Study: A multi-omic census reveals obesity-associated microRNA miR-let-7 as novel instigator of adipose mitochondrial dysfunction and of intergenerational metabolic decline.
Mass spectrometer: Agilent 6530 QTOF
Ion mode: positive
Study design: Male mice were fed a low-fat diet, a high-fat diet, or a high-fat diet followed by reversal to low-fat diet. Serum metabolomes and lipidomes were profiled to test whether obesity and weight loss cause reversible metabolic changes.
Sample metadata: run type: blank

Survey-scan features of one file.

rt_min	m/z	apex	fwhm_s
5.29	341.147	1.2e3	2
5.29	426.719	8.1e2	4
5.29	781.211	8.1e2	2
5.29	356.120	8.1e2	4
5.30	629.255	1.9e3	2
5.30	368.110	1.3e3	2
5.30	91.505	8.9e2	8
5.31	232.097	2.1e3	2
5.31	291.120	9.2e2	3
5.31	763.267	1.3e3	2
5.31	307.103	1.0e3	3
5.32	757.250	2.3e3	3
5.32	360.681	1.1e3	2
5.32	883.270	1.1e3	2
5.33	690.320	1.4e3	2
5.33	673.276	1.2e3	3
5.33	178.121	1.1e3	4
5.33	669.195	7.6e2	2
5.33	251.164	2.3e3	2
5.33	791.320	2.1e3	2
5.33	695.266	1.1e3	3
5.34	374.180	2.9e3	2
5.34	448.217	1.3e3	2
5.34	397.179	1.0e3	5
5.35	401.145	2.7e3	2
5.35	122.964	1.8e3	12
5.35	61.008	2.0e3	13
5.35	90.507	1.5e3	3
5.35	110.012	1.2e3	8
5.35	412.134	1.1e3	2
5.35	401.641	1.1e3	2
5.35	273.170	9.3e2	2
5.36	734.344	1.1e3	3
5.36	415.172	3.2e3	2
5.37	423.158	1.5e3	2
5.37	223.990	1.3e3	14
5.37	829.335	1.2e3	2
5.37	418.182	3.0e3	2
5.37	634.304	1.5e3	6
5.37	202.216	1.5e3	2
